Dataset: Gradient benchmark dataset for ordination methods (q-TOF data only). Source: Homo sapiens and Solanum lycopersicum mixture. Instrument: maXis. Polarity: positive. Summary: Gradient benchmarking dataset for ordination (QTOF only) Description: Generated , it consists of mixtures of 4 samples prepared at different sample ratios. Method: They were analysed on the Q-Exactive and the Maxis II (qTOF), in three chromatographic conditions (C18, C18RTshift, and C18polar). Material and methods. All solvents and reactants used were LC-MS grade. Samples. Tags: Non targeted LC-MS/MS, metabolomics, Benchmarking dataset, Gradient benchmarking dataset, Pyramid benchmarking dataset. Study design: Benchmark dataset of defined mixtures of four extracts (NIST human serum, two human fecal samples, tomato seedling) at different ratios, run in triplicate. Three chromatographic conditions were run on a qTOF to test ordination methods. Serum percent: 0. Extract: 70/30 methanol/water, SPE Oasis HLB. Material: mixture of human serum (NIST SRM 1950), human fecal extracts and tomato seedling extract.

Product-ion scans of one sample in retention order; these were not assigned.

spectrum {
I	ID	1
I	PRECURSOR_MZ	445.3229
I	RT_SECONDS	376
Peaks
83.086 , 57
86.094 , 55
95.081 , 68
107.086 , 58
109.098 , 71
121.103 , 74
123.079 , 120
135.113 , 61
149.095 , 138
150.100 , 76
150.131 , 76
151.074 , 999
160.035 , 76
165.095 , 104
175.110 , 70
178.050 , 97
189.160 , 59
191.107 , 248
192.110 , 57
196.059 , 274
225.049 , 52
429.382 , 135
}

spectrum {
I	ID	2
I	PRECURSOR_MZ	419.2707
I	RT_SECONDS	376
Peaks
107.084 , 65
145.099 , 37
146.982 , 34
147.116 , 34
150.136 , 31
151.075 , 50
165.089 , 71
206.023 , 31
217.076 , 33
243.085 , 32
317.245 , 51
321.142 , 59
339.230 , 57
351.173 , 55
357.239 , 134
358.244 , 51
359.255 , 86
367.173 , 35
369.196 , 82
401.258 , 38
417.258 , 289
419.275 , 999
}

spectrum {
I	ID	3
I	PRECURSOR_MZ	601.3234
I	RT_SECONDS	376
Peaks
98.982 , 42
155.010 , 150
173.019 , 58
261.037 , 44
317.205 , 59
341.302 , 999
342.306 , 230
}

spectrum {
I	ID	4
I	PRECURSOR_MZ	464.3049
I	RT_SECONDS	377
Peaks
98.979 , 75
121.104 , 43
135.113 , 41
149.096 , 48
149.131 , 44
155.012 , 115
172.126 , 44
189.125 , 94
198.056 , 45
206.050 , 46
219.133 , 44
261.267 , 43
273.150 , 43
292.299 , 999
293.302 , 269
304.057 , 58
310.309 , 278
311.304 , 61
390.272 , 55
461.275 , 79
464.308 , 59
}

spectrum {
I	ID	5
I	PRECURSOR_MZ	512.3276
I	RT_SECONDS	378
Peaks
104.105 , 151
121.099 , 48
124.999 , 40
135.118 , 41
136.038 , 423
144.077 , 67
154.047 , 89
177.126 , 42
184.072 , 976
185.074 , 89
227.179 , 55
323.269 , 82
339.286 , 89
341.281 , 60
494.324 , 120
495.327 , 67
510.351 , 80
512.333 , 999
}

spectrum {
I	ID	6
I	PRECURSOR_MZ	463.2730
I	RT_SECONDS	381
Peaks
95.085 , 100
98.981 , 140
107.082 , 57
109.099 , 113
119.082 , 59
121.099 , 53
127.013 , 92
133.100 , 67
135.114 , 42
147.116 , 77
149.093 , 56
150.096 , 43
155.011 , 163
175.145 , 65
183.039 , 130
201.047 , 53
263.238 , 73
337.271 , 999
338.275 , 234
}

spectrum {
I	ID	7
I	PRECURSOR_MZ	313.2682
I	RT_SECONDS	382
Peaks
91.052 , 839
93.067 , 545
95.049 , 175
95.084 , 999
97.062 , 196
105.067 , 798
107.081 , 570
109.099 , 914
111.078 , 283
113.058 , 435
119.082 , 599
121.099 , 746
123.115 , 212
131.086 , 180
133.099 , 516
135.115 , 576
137.098 , 192
147.114 , 416
149.128 , 174
161.131 , 170
175.144 , 200
259.235 , 175
}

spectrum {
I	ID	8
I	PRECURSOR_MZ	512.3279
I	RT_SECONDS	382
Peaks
109.100 , 340
135.114 , 535
136.038 , 625
147.114 , 379
149.131 , 459
154.047 , 649
161.131 , 354
163.110 , 318
163.146 , 559
177.126 , 923
184.072 , 473
189.165 , 373
191.140 , 364
203.177 , 370
213.163 , 411
218.078 , 399
231.174 , 324
236.092 , 923
323.272 , 500
341.282 , 731
494.325 , 805
512.333 , 999
}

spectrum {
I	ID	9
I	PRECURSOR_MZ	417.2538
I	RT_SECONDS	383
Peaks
95.085 , 38
109.101 , 27
119.083 , 17
132.956 , 19
137.060 , 86
147.114 , 16
161.129 , 24
163.073 , 24
177.091 , 40
302.285 , 16
315.231 , 238
316.233 , 61
323.270 , 18
339.226 , 89
340.234 , 31
341.282 , 19
357.242 , 76
358.241 , 16
370.309 , 112
387.340 , 27
400.319 , 18
417.259 , 999
}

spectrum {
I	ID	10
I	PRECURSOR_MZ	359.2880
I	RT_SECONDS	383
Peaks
95.084 , 449
107.083 , 698
109.099 , 640
121.100 , 800
123.114 , 193
133.099 , 331
135.115 , 999
147.115 , 208
149.131 , 815
159.117 , 190
161.129 , 230
163.146 , 466
173.131 , 169
175.147 , 179
177.127 , 184
177.163 , 180
187.145 , 272
189.163 , 239
195.136 , 281
235.166 , 190
249.182 , 172
359.289 , 249
}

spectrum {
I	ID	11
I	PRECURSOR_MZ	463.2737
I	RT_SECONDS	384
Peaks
95.083 , 103
98.982 , 204
107.084 , 45
109.100 , 109
119.083 , 91
123.116 , 45
127.014 , 151
133.098 , 54
155.009 , 166
163.144 , 42
183.041 , 152
201.050 , 48
263.233 , 55
337.272 , 999
338.274 , 214
}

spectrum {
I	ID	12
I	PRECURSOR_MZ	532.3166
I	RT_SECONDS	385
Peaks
166.047 , 48
242.116 , 130
260.125 , 61
326.246 , 45
354.240 , 349
355.241 , 83
372.250 , 999
373.255 , 178
}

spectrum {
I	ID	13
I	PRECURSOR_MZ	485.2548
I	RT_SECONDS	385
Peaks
95.082 , 66
107.078 , 55
109.101 , 219
123.117 , 94
135.118 , 82
137.131 , 55
147.117 , 80
148.997 , 999
153.043 , 81
166.050 , 104
178.040 , 58
179.056 , 87
186.091 , 57
214.121 , 65
223.033 , 79
263.237 , 123
337.271 , 691
338.272 , 263
352.232 , 87
370.234 , 111
388.250 , 171
485.260 , 288
}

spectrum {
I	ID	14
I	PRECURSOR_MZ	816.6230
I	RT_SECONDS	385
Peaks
109.098 , 46
114.089 , 52
145.051 , 90
161.136 , 61
239.235 , 64
255.206 , 194
272.979 , 41
337.274 , 53
373.185 , 38
383.282 , 47
402.289 , 44
417.259 , 77
473.197 , 55
501.228 , 57
502.228 , 46
507.254 , 67
517.195 , 48
517.288 , 53
523.229 , 37
673.509 , 37
798.606 , 75
816.629 , 999
}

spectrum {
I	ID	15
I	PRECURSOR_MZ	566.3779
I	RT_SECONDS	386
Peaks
165.089 , 999
166.094 , 103
177.090 , 52
205.121 , 52
427.356 , 103
}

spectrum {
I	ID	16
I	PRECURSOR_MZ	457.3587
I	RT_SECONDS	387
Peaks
95.084 , 67
109.094 , 70
121.098 , 92
133.100 , 85
144.079 , 79
149.094 , 150
163.113 , 63
165.092 , 137
175.146 , 161
187.147 , 69
189.129 , 75
191.139 , 64
191.182 , 88
221.153 , 74
227.178 , 97
235.167 , 151
250.064 , 66
285.221 , 85
324.277 , 83
439.359 , 101
455.406 , 65
457.365 , 999
}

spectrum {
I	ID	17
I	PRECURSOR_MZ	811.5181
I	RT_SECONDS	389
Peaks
417.258 , 999
418.263 , 202
419.274 , 64
552.530 , 75
809.445 , 107
}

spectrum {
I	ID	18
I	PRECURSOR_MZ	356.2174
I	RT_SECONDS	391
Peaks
103.054 , 119
106.072 , 51
126.066 , 49
128.056 , 60
131.047 , 271
135.043 , 999
135.077 , 64
136.043 , 60
145.063 , 72
147.079 , 54
161.091 , 61
184.084 , 49
185.055 , 68
185.095 , 64
207.046 , 44
208.180 , 46
255.137 , 64
256.148 , 50
323.870 , 52
}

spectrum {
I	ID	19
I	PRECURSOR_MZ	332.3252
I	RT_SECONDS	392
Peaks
91.053 , 62
95.083 , 51
102.050 , 41
119.083 , 999
120.088 , 163
154.057 , 62
203.031 , 41
212.236 , 267
271.324 , 40
330.349 , 59
332.322 , 64
}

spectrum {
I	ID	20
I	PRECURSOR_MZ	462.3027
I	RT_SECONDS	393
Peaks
98.982 , 411
127.014 , 159
130.062 , 138
155.009 , 721
165.092 , 147
183.041 , 597
198.126 , 511
199.129 , 122
210.126 , 250
211.135 , 266
224.142 , 134
264.173 , 170
266.188 , 417
270.125 , 319
278.189 , 217
279.193 , 172
334.253 , 258
337.273 , 999
338.183 , 686
339.187 , 157
406.243 , 304
407.249 , 131
}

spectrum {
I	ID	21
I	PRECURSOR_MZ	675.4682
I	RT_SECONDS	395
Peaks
347.252 , 77
349.234 , 999
350.237 , 174
491.258 , 61
}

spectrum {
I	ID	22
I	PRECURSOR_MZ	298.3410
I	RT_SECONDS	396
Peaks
79.051 , 23
91.054 , 25
95.086 , 27
109.100 , 53
136.115 , 27
147.108 , 22
158.189 , 212
159.191 , 29
184.206 , 38
186.218 , 230
187.222 , 37
278.243 , 19
298.344 , 999
}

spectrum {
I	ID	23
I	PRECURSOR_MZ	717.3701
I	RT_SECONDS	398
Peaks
98.970 , 46
203.048 , 46
213.076 , 44
231.092 , 43
293.135 , 42
343.152 , 166
361.165 , 709
362.167 , 72
375.249 , 134
376.249 , 50
379.177 , 192
384.177 , 76
417.230 , 49
421.297 , 80
467.185 , 112
468.188 , 56
469.259 , 45
491.253 , 131
492.262 , 88
685.274 , 58
715.438 , 42
717.378 , 999
}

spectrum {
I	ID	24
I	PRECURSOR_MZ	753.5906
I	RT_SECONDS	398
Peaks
135.115 , 66
149.131 , 123
163.146 , 82
177.161 , 91
181.121 , 57
189.162 , 41
191.178 , 40
195.136 , 140
203.179 , 46
209.152 , 74
217.192 , 43
223.168 , 51
235.168 , 41
245.225 , 47
249.183 , 113
263.199 , 85
277.215 , 46
323.270 , 121
341.281 , 158
342.285 , 47
359.292 , 999
360.295 , 293
}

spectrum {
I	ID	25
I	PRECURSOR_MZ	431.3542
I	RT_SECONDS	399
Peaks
134.094 , 138
136.109 , 205
147.117 , 101
148.111 , 555
151.074 , 314
161.131 , 322
180.100 , 120
191.106 , 85
192.102 , 368
255.208 , 350
273.218 , 731
274.225 , 86
285.013 , 85
302.279 , 174
304.295 , 193
368.333 , 260
370.344 , 999
371.353 , 212
387.374 , 267
414.334 , 646
415.335 , 212
431.360 , 314
}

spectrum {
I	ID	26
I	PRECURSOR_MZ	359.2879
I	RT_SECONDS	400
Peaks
93.068 , 210
95.084 , 363
107.083 , 516
109.098 , 401
119.083 , 183
121.099 , 637
133.099 , 270
135.115 , 999
147.115 , 279
149.131 , 804
161.132 , 186
163.110 , 145
163.146 , 410
175.148 , 175
177.126 , 188
177.162 , 143
187.146 , 142
189.162 , 214
195.135 , 205
203.179 , 161
249.183 , 160
359.291 , 213
}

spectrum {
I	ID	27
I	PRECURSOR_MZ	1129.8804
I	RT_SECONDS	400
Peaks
323.271 , 50
341.281 , 135
359.292 , 999
360.295 , 232
}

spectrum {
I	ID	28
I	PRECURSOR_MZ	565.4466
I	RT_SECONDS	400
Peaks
107.083 , 92
109.100 , 152
135.115 , 290
149.132 , 436
151.110 , 93
163.147 , 163
165.092 , 136
175.144 , 98
177.161 , 129
181.120 , 138
189.162 , 122
195.136 , 211
203.178 , 109
205.155 , 90
209.154 , 140
223.167 , 105
249.183 , 237
263.199 , 146
323.272 , 284
341.285 , 185
359.292 , 999
360.295 , 267
}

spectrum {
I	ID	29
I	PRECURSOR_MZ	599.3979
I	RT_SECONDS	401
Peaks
133.097 , 85
135.115 , 63
145.097 , 68
147.079 , 154
157.099 , 72
159.115 , 78
165.089 , 395
166.092 , 96
171.113 , 85
185.132 , 79
189.126 , 78
203.141 , 243
211.144 , 85
221.152 , 999
222.157 , 149
247.168 , 255
248.169 , 69
287.196 , 135
299.199 , 72
313.216 , 70
391.257 , 61
599.403 , 182
}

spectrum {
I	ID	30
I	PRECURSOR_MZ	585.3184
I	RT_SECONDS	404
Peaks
95.082 , 224
109.099 , 144
110.105 , 47
111.047 , 46
111.115 , 106
113.131 , 49
123.113 , 70
127.039 , 65
137.131 , 78
151.145 , 59
191.000 , 49
249.256 , 74
267.265 , 664
268.266 , 126
285.278 , 165
303.289 , 83
341.303 , 999
342.307 , 320
393.961 , 57
475.989 , 53
558.014 , 284
}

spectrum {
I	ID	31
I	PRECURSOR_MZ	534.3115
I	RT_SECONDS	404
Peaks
104.107 , 97
107.086 , 47
124.996 , 34
135.113 , 33
160.038 , 26
184.073 , 182
201.103 , 35
516.293 , 40
517.315 , 49
531.352 , 29
532.363 , 29
534.317 , 999
}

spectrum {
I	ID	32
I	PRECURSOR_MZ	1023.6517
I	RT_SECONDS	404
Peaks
323.272 , 62
341.283 , 156
342.286 , 45
494.324 , 999
495.328 , 304
496.331 , 61
512.334 , 549
513.336 , 183
}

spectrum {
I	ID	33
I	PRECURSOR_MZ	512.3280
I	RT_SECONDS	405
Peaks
121.099 , 227
135.115 , 352
136.038 , 223
147.115 , 167
149.130 , 403
154.049 , 321
161.131 , 190
163.110 , 197
163.146 , 264
177.125 , 528
189.161 , 211
191.141 , 240
203.177 , 171
218.079 , 215
236.090 , 627
250.105 , 192
304.151 , 162
323.270 , 561
330.167 , 158
341.281 , 698
494.322 , 999
495.326 , 370
}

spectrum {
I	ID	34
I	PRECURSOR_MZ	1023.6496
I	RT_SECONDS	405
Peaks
323.270 , 72
341.281 , 183
494.323 , 999
495.327 , 278
496.328 , 53
512.334 , 575
513.337 , 181
}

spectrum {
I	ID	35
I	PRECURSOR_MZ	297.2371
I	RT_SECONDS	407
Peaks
91.053 , 274
93.070 , 253
95.083 , 357
99.077 , 236
105.068 , 746
107.084 , 316
109.102 , 233
111.077 , 111
119.083 , 420
121.099 , 258
123.116 , 188
131.083 , 225
133.099 , 129
135.115 , 232
145.101 , 334
147.115 , 999
148.115 , 178
163.109 , 152
163.148 , 153
165.125 , 287
167.141 , 130
186.224 , 122
}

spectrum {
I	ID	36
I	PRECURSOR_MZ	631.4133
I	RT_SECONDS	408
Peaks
253.110 , 86
269.101 , 69
271.120 , 128
287.114 , 43
319.218 , 42
335.187 , 174
353.197 , 999
354.201 , 205
371.209 , 140
}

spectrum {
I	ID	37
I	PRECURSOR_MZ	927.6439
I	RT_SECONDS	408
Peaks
271.121 , 59
335.185 , 119
353.198 , 999
354.199 , 160
371.207 , 141
631.420 , 688
632.424 , 281
633.425 , 71
}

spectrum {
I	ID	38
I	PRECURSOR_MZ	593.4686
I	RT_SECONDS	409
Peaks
95.081 , 261
107.084 , 165
109.098 , 130
113.093 , 230
121.098 , 112
123.117 , 144
137.129 , 159
147.115 , 284
149.134 , 175
161.129 , 107
163.148 , 153
165.126 , 124
173.132 , 176
187.144 , 115
195.133 , 115
209.151 , 112
243.213 , 109
261.217 , 190
279.229 , 999
280.239 , 107
281.240 , 125
391.244 , 105
}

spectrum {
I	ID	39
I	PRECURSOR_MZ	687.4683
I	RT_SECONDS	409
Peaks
319.221 , 456
320.225 , 72
331.222 , 52
391.243 , 999
392.247 , 156
}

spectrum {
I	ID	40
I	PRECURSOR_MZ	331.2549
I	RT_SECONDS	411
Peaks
91.050 , 72
103.052 , 46
105.071 , 41
117.065 , 51
119.084 , 999
120.087 , 221
212.237 , 188
214.234 , 41
}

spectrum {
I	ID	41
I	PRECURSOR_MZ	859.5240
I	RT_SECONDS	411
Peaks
237.107 , 11
247.202 , 11
248.218 , 11
348.192 , 12
353.193 , 12
361.202 , 12
391.252 , 13
393.248 , 13
402.199 , 11
414.302 , 12
415.171 , 10
437.293 , 12
489.227 , 14
493.153 , 10
743.095 , 13
777.502 , 11
857.381 , 10
859.535 , 999
}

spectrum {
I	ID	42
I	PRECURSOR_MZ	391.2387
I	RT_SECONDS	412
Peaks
107.084 , 49
108.043 , 54
110.057 , 66
125.019 , 59
135.114 , 36
161.133 , 33
192.100 , 55
203.179 , 33
206.117 , 40
220.131 , 30
225.038 , 30
247.926 , 38
249.971 , 32
252.041 , 31
283.085 , 39
299.056 , 40
329.206 , 31
331.220 , 133
332.226 , 34
347.230 , 41
374.307 , 76
391.242 , 999
}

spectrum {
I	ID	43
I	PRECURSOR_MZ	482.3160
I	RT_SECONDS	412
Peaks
107.085 , 43
109.098 , 55
119.083 , 49
133.102 , 66
144.081 , 108
155.005 , 99
159.116 , 73
165.086 , 84
173.130 , 181
187.146 , 363
188.151 , 64
189.169 , 59
191.174 , 112
215.179 , 97
233.152 , 167
237.108 , 56
247.166 , 243
250.067 , 43
310.309 , 156
311.310 , 52
341.302 , 999
342.307 , 210
}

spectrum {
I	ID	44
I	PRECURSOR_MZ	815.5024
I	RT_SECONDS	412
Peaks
145.066 , 9
184.074 , 12
219.018 , 12
220.006 , 9
335.255 , 11
347.185 , 17
348.193 , 9
349.197 , 13
351.189 , 10
353.170 , 10
365.199 , 11
369.170 , 10
391.245 , 27
407.200 , 15
447.085 , 14
447.242 , 36
461.265 , 10
552.322 , 9
552.538 , 20
553.540 , 14
813.552 , 12
815.508 , 999
}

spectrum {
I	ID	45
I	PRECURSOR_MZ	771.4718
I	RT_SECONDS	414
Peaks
134.996 , 11
167.074 , 13
179.064 , 11
184.070 , 10
291.222 , 10
348.189 , 13
353.189 , 13
365.197 , 8
371.206 , 11
391.243 , 11
392.248 , 11
401.229 , 24
403.192 , 14
403.285 , 10
430.315 , 8
589.262 , 9
665.382 , 8
771.481 , 999
}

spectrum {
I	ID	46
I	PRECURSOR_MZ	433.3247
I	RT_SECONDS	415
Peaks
107.086 , 49
113.057 , 55
135.118 , 45
145.098 , 107
147.114 , 144
149.129 , 40
159.115 , 102
161.131 , 218
173.132 , 68
191.108 , 46
255.208 , 999
256.212 , 197
273.219 , 802
274.219 , 160
357.275 , 48
415.314 , 101
433.322 , 42
}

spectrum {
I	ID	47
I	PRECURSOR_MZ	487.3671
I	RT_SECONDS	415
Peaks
162.090 , 63
164.032 , 156
187.039 , 44
190.048 , 46
232.058 , 284
233.059 , 49
250.069 , 999
251.069 , 177
352.228 , 62
370.231 , 69
388.247 , 84
449.259 , 104
485.287 , 59
487.372 , 549
}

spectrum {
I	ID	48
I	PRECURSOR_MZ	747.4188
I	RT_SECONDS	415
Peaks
133.088 , 27
135.116 , 22
161.129 , 28
209.113 , 18
215.180 , 19
247.167 , 18
247.205 , 32
251.120 , 17
261.183 , 18
261.226 , 17
285.104 , 20
286.098 , 21
291.228 , 28
335.257 , 21
339.266 , 83
357.275 , 272
358.279 , 52
375.286 , 52
469.201 , 55
519.290 , 235
520.299 , 68
747.424 , 999
}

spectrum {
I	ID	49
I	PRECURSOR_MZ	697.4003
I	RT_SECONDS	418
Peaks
359.255 , 17
361.268 , 311
362.272 , 47
639.410 , 27
697.408 , 999
}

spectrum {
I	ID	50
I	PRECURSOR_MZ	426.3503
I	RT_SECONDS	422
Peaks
85.026 , 216
109.100 , 123
112.992 , 62
144.103 , 136
149.095 , 66
163.149 , 89
165.090 , 60
191.177 , 80
205.122 , 111
216.146 , 62
240.062 , 58
255.160 , 75
265.252 , 58
283.185 , 75
313.274 , 104
317.171 , 98
324.323 , 999
325.323 , 253
335.183 , 217
339.212 , 73
367.282 , 71
426.353 , 540
}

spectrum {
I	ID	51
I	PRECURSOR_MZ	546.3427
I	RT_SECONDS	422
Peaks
91.055 , 79
104.104 , 418
105.109 , 128
119.082 , 84
146.979 , 359
147.115 , 100
158.104 , 65
176.990 , 96
184.075 , 72
193.118 , 126
211.132 , 92
212.139 , 89
232.059 , 78
255.151 , 65
285.101 , 134
333.149 , 68
341.303 , 307
342.303 , 92
487.276 , 999
488.279 , 399
489.284 , 67
493.993 , 65
}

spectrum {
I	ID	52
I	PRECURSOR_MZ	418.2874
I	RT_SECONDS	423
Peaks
108.041 , 102
109.100 , 147
135.117 , 68
136.037 , 999
137.042 , 97
152.032 , 359
154.048 , 148
180.027 , 164
204.065 , 122
218.081 , 135
222.072 , 112
232.095 , 75
236.091 , 102
246.106 , 72
247.241 , 74
264.121 , 119
321.206 , 76
339.221 , 190
357.227 , 75
359.248 , 84
400.280 , 151
418.292 , 244
}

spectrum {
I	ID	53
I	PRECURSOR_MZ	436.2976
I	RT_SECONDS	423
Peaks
108.042 , 98
136.037 , 854
152.032 , 356
154.047 , 399
180.027 , 151
218.078 , 154
222.073 , 137
232.095 , 135
236.090 , 149
246.110 , 98
250.107 , 180
260.129 , 130
264.119 , 151
265.250 , 82
278.138 , 130
292.152 , 95
306.166 , 90
320.181 , 84
400.280 , 282
401.283 , 100
418.291 , 999
419.294 , 255
}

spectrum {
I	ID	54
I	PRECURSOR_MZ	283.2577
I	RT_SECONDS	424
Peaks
81.068 , 155
91.052 , 233
93.068 , 571
95.083 , 589
97.062 , 503
97.099 , 277
105.068 , 122
107.083 , 999
109.099 , 469
111.078 , 301
121.099 , 731
123.113 , 113
125.094 , 202
135.115 , 821
136.119 , 139
139.109 , 170
149.130 , 562
153.126 , 132
163.146 , 178
177.161 , 211
191.178 , 181
247.238 , 139
}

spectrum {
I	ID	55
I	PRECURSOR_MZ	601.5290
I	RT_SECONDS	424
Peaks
121.099 , 86
125.094 , 88
135.115 , 159
139.109 , 139
149.131 , 199
153.125 , 162
163.146 , 172
167.141 , 142
177.162 , 152
181.157 , 158
185.152 , 77
191.177 , 139
195.172 , 140
199.167 , 93
209.188 , 108
213.183 , 94
247.240 , 744
248.243 , 148
265.250 , 999
266.253 , 199
283.261 , 655
284.264 , 140
}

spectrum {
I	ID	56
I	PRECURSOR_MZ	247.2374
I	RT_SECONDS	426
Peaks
77.039 , 116
79.052 , 199
81.067 , 114
91.052 , 344
93.068 , 398
95.083 , 561
105.065 , 132
106.074 , 65
107.083 , 999
108.089 , 83
109.098 , 231
119.083 , 104
121.098 , 500
122.106 , 64
123.115 , 149
133.098 , 82
135.114 , 548
136.120 , 129
149.131 , 304
163.145 , 204
177.161 , 83
191.178 , 113
}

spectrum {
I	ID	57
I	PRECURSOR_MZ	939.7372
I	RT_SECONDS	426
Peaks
339.217 , 110
357.228 , 432
358.232 , 86
375.238 , 160
639.482 , 999
640.485 , 372
641.487 , 77
}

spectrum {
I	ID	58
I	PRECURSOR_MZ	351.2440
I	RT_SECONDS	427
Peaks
123.076 , 78
179.140 , 193
207.132 , 38
340.230 , 42
351.249 , 999
}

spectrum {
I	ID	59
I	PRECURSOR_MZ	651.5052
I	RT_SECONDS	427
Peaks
323.252 , 113
351.248 , 999
352.251 , 209
}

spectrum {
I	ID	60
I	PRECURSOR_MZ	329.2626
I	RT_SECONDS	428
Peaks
79.052 , 127
81.067 , 150
91.051 , 74
93.068 , 274
95.084 , 999
96.086 , 122
97.100 , 49
107.082 , 191
109.099 , 518
121.100 , 223
123.113 , 103
135.115 , 254
137.132 , 44
149.129 , 94
177.162 , 50
240.265 , 117
251.231 , 52
}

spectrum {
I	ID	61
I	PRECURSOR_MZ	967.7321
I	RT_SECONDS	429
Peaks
339.216 , 96
357.227 , 533
358.233 , 96
375.240 , 178
639.482 , 303
640.485 , 111
667.476 , 999
668.480 , 379
669.480 , 95
}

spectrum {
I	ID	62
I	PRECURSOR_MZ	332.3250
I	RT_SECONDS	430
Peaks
91.052 , 326
92.056 , 68
119.082 , 120
240.266 , 999
241.269 , 285
332.328 , 679
}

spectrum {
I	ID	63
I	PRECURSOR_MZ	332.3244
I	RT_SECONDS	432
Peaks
91.052 , 466
105.069 , 51
119.082 , 103
240.266 , 999
241.273 , 186
332.328 , 534
}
